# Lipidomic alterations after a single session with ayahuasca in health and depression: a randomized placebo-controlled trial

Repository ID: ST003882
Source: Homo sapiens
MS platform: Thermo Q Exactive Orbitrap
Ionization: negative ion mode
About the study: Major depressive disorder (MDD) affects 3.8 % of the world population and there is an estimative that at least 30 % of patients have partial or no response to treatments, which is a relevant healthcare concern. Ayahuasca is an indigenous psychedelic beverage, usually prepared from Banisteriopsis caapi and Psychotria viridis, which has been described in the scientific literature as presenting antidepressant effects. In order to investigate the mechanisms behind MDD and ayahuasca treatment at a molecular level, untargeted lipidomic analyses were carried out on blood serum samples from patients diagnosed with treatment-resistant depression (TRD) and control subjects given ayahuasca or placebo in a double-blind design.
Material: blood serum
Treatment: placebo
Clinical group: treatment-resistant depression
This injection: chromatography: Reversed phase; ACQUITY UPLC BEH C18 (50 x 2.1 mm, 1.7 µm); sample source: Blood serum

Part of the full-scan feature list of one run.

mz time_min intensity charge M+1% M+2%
129.9759 1.91 2.1e5 - - -
444.9848 1.91 2.0e5 - - -
619.0190 1.91 1.6e5 - - -
467.3122 1.91 1.6e5 - - -
582.9734 1.91 1.6e5 - - -
256.9580 1.91 1.6e5 - - -
560.9375 1.91 1.5e5 - - -
358.8915 1.91 1.3e5 - - -
276.9917 1.91 1.3e5 - - -
526.9881 1.91 1.2e5 - - -
446.9539 1.91 1.2e5 - - -
660.8956 1.91 1.2e5 - - -
440.8946 1.91 1.1e5 - - -
509.0212 1.91 1.1e5 - - -
522.8973 1.91 1.1e5 - - -
410.9873 1.91 1.0e5 - - -
240.9455 1.91 9.8e4 - - -
344.9304 1.91 9.7e4 - - -
194.9886 1.91 9.3e4 - - -
282.9756 1.91 9.3e4 - - -
338.9606 1.91 8.7e4 - - -
390.0006 1.91 8.5e4 - - -
518.8718 1.91 7.6e4 - - -
478.9339 1.92 4.1e5 1 19 -
500.9702 1.92 4.1e5 - - -
463.0123 1.92 3.7e5 - - -
427.0184 1.92 3.6e5 - - -
263.0125 1.92 3.1e5 - - -
118.9695 1.92 2.8e5 - - -
127.9965 1.92 2.8e5 - - -
282.9481 1.92 2.7e5 - - -
280.9791 1.92 2.4e5 - - -
578.8931 1.92 1.9e5 - - -
567.0059 1.92 1.7e5 - - -
364.9510 1.92 1.6e5 - - -
545.0151 1.92 1.6e5 - - -
364.9786 1.92 1.3e5 - - -
198.9756 1.92 1.2e5 - - -
627.0184 1.92 1.1e5 - - -
407.1873 1.92 9.8e4 - - -
327.0005 1.92 9.5e4 - - -
331.0001 1.92 9.2e4 - - -
537.3467 1.92 9.1e4 - - -
381.2106 1.93 3.6e5 1 26 25
664.9217 1.93 1.4e5 - - -
945.2260 1.93 1.2e5 - - -
283.0287 1.93 1.1e5 - - -
478.8793 1.93 9.5e4 - - -
271.1190 1.93 8.9e4 - - -
416.8839 1.93 8.1e4 - - -
301.2174 1.94 5.2e5 1 25 -
414.8871 1.94 4.4e5 - - -
556.8568 1.94 1.8e5 - - -
314.9823 1.94 1.4e5 - - -
174.0019 1.94 8.4e4 - - -
176.9836 1.94 8.3e4 - - -
257.1032 1.94 8.0e4 - - -
197.9632 1.96 2.3e5 - - -
398.9275 1.96 9.3e4 - - -
300.0095 1.96 8.4e4 - - -
111.0200 1.96 7.8e4 - - -
148.9701 1.97 2.8e5 - - -
231.1754 1.97 2.3e5 1 21 -
230.0282 1.97 1.4e5 - - -
239.2016 1.97 1.1e5 - - -
140.9736 1.98 2.0e5 - - -
121.9441 1.99 4.1e5 - - -
144.0278 1.99 2.1e5 - - -
141.0628 2.01 1.6e5 - - -
146.9718 2.03 1.3e5 - - -
247.1703 2.05 3.3e5 1 23 -
777.4311 2.07 7.7e4 - - -
697.4743 2.08 8.2e4 - - -
373.2052 2.09 1.5e5 - - -
359.2204 2.13 2.1e5 - - -
332.8840 2.13 1.2e5 - - -
172.9655 2.15 7.8e4 - - -
547.2607 2.15 7.7e4 - - -
323.1897 2.18 2.8e5 1 22 -
299.2016 2.18 1.9e5 - - -
300.9122 2.18 8.1e4 - - -
309.2049 2.19 3.4e5 1 21 -
356.2808 2.19 1.3e5 - - -
274.9718 2.20 3.3e5 - - -
146.9723 2.21 9.6e4 - - -
409.2359 2.24 2.4e5 1 32 -
140.9738 2.24 1.0e5 - - -
141.0610 2.28 1.6e5 - - -
146.9598 2.28 1.1e5 - - -
158.9890 2.29 2.4e5 - - -
142.9751 2.29 9.5e4 - - -
430.8610 2.29 9.0e4 - - -
408.8791 2.29 7.7e4 - - -
157.9942 2.30 1.5e5 - - -
330.9018 2.30 1.4e5 - - -
270.9352 2.31 1.2e5 - - -
403.0001 2.31 7.6e4 - - -
144.0278 2.33 1.1e5 - - -
755.5163 2.33 8.3e4 - - -
146.9719 2.39 9.5e4 - - -
172.9655 2.39 8.6e4 - - -
117.0194 2.41 8.1e4 - - -
173.0455 2.43 7.6e4 - - -
129.0194 2.45 9.4e4 - - -
335.2204 2.48 3.7e5 - - -
141.0116 2.49 3.1e5 - - -
349.2051 2.49 2.9e5 1 21 -
146.9599 2.49 1.1e5 - - -
172.9501 2.49 7.6e4 - - -
141.0627 2.50 1.2e5 - - -
334.9929 2.56 8.1e4 - - -
392.9064 2.57 3.4e5 - - -
352.9489 2.57 1.3e5 - - -
172.9656 2.57 7.8e4 - - -
813.5583 2.59 9.4e4 - - -
291.1968 2.61 1.2e5 - - -
350.8500 2.61 9.1e4 - - -
140.9723 2.62 1.3e5 - - -
470.8282 2.64 8.2e4 - - -
431.3016 2.65 1.6e5 - - -
294.8883 2.67 2.4e5 - - -
146.9719 2.67 1.1e5 - - -
399.2210 2.68 1.0e5 - - -
385.2361 2.70 2.1e5 - - -
375.8940 2.70 1.9e5 - - -
436.8582 2.71 9.6e4 - - -
125.9000 2.72 9.4e4 - - -
279.9180 2.73 2.4e5 - - -
534.8206 2.73 9.5e4 - - -
172.9501 2.75 7.6e4 - - -
141.0114 2.77 3.0e5 - - -
572.8056 2.77 1.6e5 - - -
131.0350 2.77 7.6e4 - - -
431.3013 2.80 1.4e5 - - -
146.9720 2.81 1.1e5 - - -
140.9129 2.82 1.1e5 - - -
172.9651 2.82 8.1e4 - - -
654.8082 2.83 1.5e5 - - -
140.9729 2.83 1.4e5 - - -
390.2945 2.83 7.7e4 - - -
311.9016 2.85 3.8e5 - - -
371.8683 2.85 2.0e5 - - -
512.8387 2.85 1.4e5 - - -
435.8611 2.86 1.2e5 - - -
376.8913 2.86 1.1e5 - - -
156.9515 2.86 9.4e4 - - -
141.0627 2.87 1.3e5 - - -
372.8652 2.92 1.8e5 - - -
125.9001 2.92 1.4e5 - - -
508.8128 2.92 1.4e5 - - -
448.8463 2.93 1.0e5 - - -
543.2843 2.93 9.3e4 - - -
312.8989 2.94 2.8e5 - - -
468.3084 2.96 8.6e4 - - -
447.2604 2.97 1.7e5 - - -
347.2204 2.97 1.1e5 - - -
294.9427 2.97 9.5e4 - - -
141.0115 2.98 2.9e5 - - -
453.1985 2.98 2.5e5 1 25 -
443.2399 2.98 2.2e5 - - -
337.1914 2.98 1.1e5 - - -
355.0108 2.98 1.1e5 - - -
494.8281 2.98 1.1e5 - - -
293.9455 2.98 1.0e5 - - -
186.1136 2.98 7.7e4 - - -
293.8912 2.99 3.4e5 - - -
417.2678 2.99 1.8e5 - - -
430.8356 2.99 1.7e5 - - -
248.0800 2.99 1.1e5 - - -
171.0663 2.99 9.9e4 - - -
218.9634 2.99 9.9e4 - - -
377.2092 2.99 8.4e4 - - -
292.9460 3.01 5.1e5 - - -
434.8613 3.01 5.0e5 - - -
279.9180 3.01 2.2e5 - - -
437.2222 3.02 2.1e5 - - -
146.9722 3.02 1.0e5 - - -
142.9098 3.02 9.7e4 - - -
524.2783 3.03 2.4e5 1 25 -
118.0412 3.04 9.5e4 - - -
243.1602 3.04 7.6e4 - - -
141.0608 3.06 1.3e5 - - -
424.8562 3.06 1.1e5 - - -
141.0118 3.08 2.7e5 - - -
274.8797 3.09 8.8e4 - - -
348.2756 3.12 2.8e5 - - -
259.1552 3.12 7.9e4 - - -
146.9599 3.13 1.2e5 - - -
136.9360 3.14 7.8e4 - - -
259.1188 3.15 8.7e4 - - -
364.1618 3.15 7.8e4 - - -
1029.6134 3.19 1.6e5 1 65 -
356.9771 3.19 9.8e4 - - -
209.9690 3.20 5.1e5 - - -
547.8628 3.20 7.9e4 - - -
468.8367 3.22 1.1e5 - - -
500.2784 3.23 2.7e5 1 26 -
125.9000 3.23 1.1e5 - - -
452.8735 3.24 9.8e4 - - -
217.1081 3.24 8.0e4 - - -
146.9714 3.25 1.1e5 - - -
188.9719 3.25 8.4e4 - - -
216.9887 3.27 1.6e5 - - -
276.9313 3.28 1.3e5 - - -
302.9991 3.29 1.3e5 - - -
156.9516 3.29 8.2e4 - - -
315.9274 3.30 3.8e5 - - -
141.0115 3.30 2.6e5 - - -
494.8991 3.30 7.9e4 - - -
314.9804 3.32 2.2e5 - - -
467.3121 3.32 2.2e5 - - -
216.9202 3.32 1.7e5 - - -
125.9001 3.32 1.2e5 - - -
221.8003 3.32 7.8e4 - - -
201.0769 3.32 7.8e4 - - -
412.8952 3.33 1.8e5 - - -
145.0870 3.33 1.1e5 - - -
271.9256 3.33 7.7e4 - - -
348.8756 3.34 2.3e5 - - -
470.8852 3.34 8.1e4 - - -
300.0096 3.35 4.9e5 - - -
217.0872 3.35 1.7e5 - - -
194.9281 3.35 9.5e4 - - -
117.0558 3.35 8.4e4 - - -
174.9925 3.36 2.6e5 - - -
203.9908 3.36 1.8e5 - - -
268.2365 3.36 1.4e5 - - -
442.0200 3.36 8.7e4 - - -
418.9547 3.36 8.5e4 - - -
171.0664 3.36 7.9e4 - - -
309.0319 3.36 7.8e4 - - -
343.0371 3.38 3.7e5 - - -
476.9846 3.38 2.7e5 - - -
201.0156 3.38 1.5e5 - - -
412.9502 3.38 1.3e5 - - -
206.9805 3.38 1.0e5 - - -
315.9160 3.38 8.6e4 - - -
346.8787 3.39 4.5e5 - - -
285.0262 3.39 3.5e5 - - -
375.9957 3.39 3.3e5 1 17 -
379.0039 3.39 3.2e5 - - -
336.9519 3.39 2.1e5 - - -
344.9990 3.39 2.1e5 - - -
216.9179 3.39 2.1e5 - - -
216.9888 3.39 2.1e5 - - -
344.0385 3.39 1.5e5 - - -
221.9994 3.39 1.2e5 - - -
156.9514 3.39 1.2e5 - - -
222.9765 3.39 1.1e5 - - -
501.0264 3.39 9.5e4 - - -
568.9482 3.39 8.6e4 - - -
218.9992 3.40 4.9e5 - - -
394.9814 3.40 4.0e5 1 27 -
361.0113 3.40 3.1e5 - - -
360.9768 3.40 2.8e5 - - -
318.9951 3.40 2.7e5 1 32 -
194.9557 3.40 2.1e5 - - -
159.0149 3.40 9.8e4 - - -
178.9783 3.40 9.4e4 - - -
367.8859 3.40 8.2e4 - - -
216.9943 3.41 4.5e5 - - -
269.0132 3.41 1.9e5 - - -
614.9843 3.41 1.4e5 - - -
425.0405 3.41 1.1e5 - - -
477.9860 3.41 9.8e4 - - -
401.2180 3.41 7.8e4 - - -
493.3389 3.41 7.6e4 - - -
203.0297 3.43 4.6e5 - - -
314.9158 3.43 3.0e5 - - -
517.0037 3.43 1.9e5 - - -
378.9850 3.43 1.5e5 - - -
157.0356 3.43 1.5e5 - - -
414.8727 3.43 1.0e5 - - -
241.1446 3.43 8.2e4 - - -
476.2781 3.44 4.1e5 1 23 -
284.0302 3.44 3.6e5 - - -
256.9459 3.44 3.6e5 - - -
217.0902 3.44 1.8e5 - - -
289.9087 3.44 1.6e5 - - -
380.0051 3.44 1.5e5 - - -
472.9170 3.44 1.1e5 - - -
345.0347 3.44 1.1e5 - - -
217.0140 3.45 5.2e5 - - -
255.9487 3.45 4.2e5 - - -
441.0178 3.45 4.0e5 - - -
217.0118 3.45 3.2e5 - - -
176.9809 3.45 2.0e5 - - -
217.0171 3.45 1.7e5 - - -
224.9929 3.45 1.6e5 - - -
365.8886 3.45 1.6e5 - - -
442.9796 3.45 1.3e5 - - -
219.9992 3.45 1.2e5 - - -
217.0203 3.45 1.2e5 - - -
599.0066 3.45 1.1e5 - - -
184.0103 3.45 9.8e4 - - -
274.9622 3.45 9.2e4 - - -
491.2450 3.45 7.8e4 - - -
204.0265 3.46 2.1e5 1 22 -
434.9320 3.46 1.4e5 - - -
396.9820 3.46 1.4e5 - - -
125.9001 3.46 1.3e5 - - -
444.8638 3.46 9.5e4 - - -
538.9984 3.47 1.9e5 - - -
301.0107 3.47 1.2e5 - - -
217.1081 3.47 8.5e4 - - -
518.0059 3.47 8.1e4 - - -
400.9982 3.49 2.5e5 1 33 -
390.9140 3.49 2.3e5 - - -
532.9814 3.49 2.0e5 - - -
330.9472 3.49 1.6e5 - - -
428.9149 3.49 1.4e5 - - -
392.8927 3.49 1.3e5 - - -
490.8733 3.49 9.6e4 - - -
523.0209 3.49 8.5e4 - - -
519.2796 3.49 7.9e4 - - -
330.8928 3.50 2.5e5 - - -
412.9375 3.50 8.1e4 - - -
327.2543 3.50 7.9e4 - - -
365.0315 3.51 2.4e5 - - -
408.8697 3.52 1.7e5 - - -
316.9124 3.52 9.2e4 - - -
268.9015 3.54 2.9e5 - - -
373.8976 3.54 2.9e5 - - -
385.9705 3.54 1.6e5 - - -
361.2597 3.54 1.2e5 - - -
194.9818 3.54 1.0e5 - - -
572.8047 3.54 7.7e4 - - -
469.8854 3.55 2.8e5 - - -
216.9890 3.55 1.7e5 - - -
229.0447 3.55 9.5e4 - - -
113.0609 3.57 8.1e4 - - -
279.9182 3.58 2.7e5 - - -
190.8946 3.58 1.5e5 - - -
203.9827 3.58 1.3e5 - - -
206.9805 3.60 8.2e4 - - -
139.0231 3.60 7.7e4 - - -
146.9718 3.61 1.1e5 - - -
543.2841 3.62 8.0e4 - - -
201.0152 3.63 1.1e5 - - -
146.9596 3.63 1.1e5 - - -
114.9363 3.63 8.4e4 - - -
295.9203 3.65 2.2e5 - - -
442.8668 3.65 1.8e5 - - -
363.2029 3.65 8.8e4 - - -
225.7958 3.65 7.7e4 - - -
334.8967 3.66 2.7e5 - - -
256.9194 3.66 1.7e5 - - -
216.9162 3.66 1.6e5 - - -
336.8938 3.67 1.3e5 - - -
452.2943 3.67 8.5e4 - - -
303.1817 3.68 1.5e5 - - -
406.9361 3.68 1.0e5 - - -
264.9462 3.69 1.9e5 - - -
141.0610 3.69 1.2e5 - - -
287.9115 3.72 3.5e5 - - -
217.0901 3.72 1.3e5 - - -
125.9000 3.72 1.2e5 - - -
125.0432 3.72 9.1e4 - - -
216.9195 3.73 1.4e5 - - -
234.9759 3.76 1.3e5 - - -
543.2985 3.78 1.3e5 - - -
209.9342 3.79 2.3e5 - - -
146.9721 3.79 1.1e5 - - -
186.1137 3.80 1.2e5 - - -
550.2830 3.82 1.0e5 - - -
352.9488 3.83 1.0e5 - - -
130.0873 3.83 8.9e4 - - -
157.9942 3.83 7.8e4 - - -
412.8740 3.84 1.3e5 - - -
452.8738 3.84 8.4e4 - - -
253.1445 3.85 7.8e4 - - -
355.9779 3.88 4.5e5 - - -
146.9718 3.88 1.1e5 - - -
436.8586 3.88 7.9e4 - - -
188.8976 3.89 2.3e5 - - -
173.1043 3.89 1.7e5 - - -
347.8783 3.89 1.3e5 - - -
358.9517 3.89 9.3e4 - - -
426.8529 3.89 7.8e4 - - -
393.9044 3.90 2.1e5 - - -
146.9600 3.90 1.1e5 - - -
131.0615 3.90 9.8e4 - - -
173.0455 3.90 8.7e4 - - -
433.9552 3.91 1.4e5 - - -
125.9001 3.91 1.0e5 - - -
547.8627 3.93 9.9e4 - - -
313.1653 3.93 8.3e4 - - -
550.8400 3.93 8.1e4 - - -
209.0044 3.93 8.0e4 - - -
111.0200 3.94 8.1e4 - - -
381.3374 3.94 7.6e4 - - -
451.8754 3.95 1.2e5 - - -
364.9282 3.95 1.2e5 - - -
211.9314 3.95 9.8e4 - - -
313.1917 3.95 8.8e4 - - -
399.2058 3.95 8.3e4 - - -
259.1188 3.95 8.2e4 - - -
236.9532 3.96 1.6e5 - - -
248.0800 3.96 1.2e5 - - -
290.1690 3.96 8.8e4 - - -
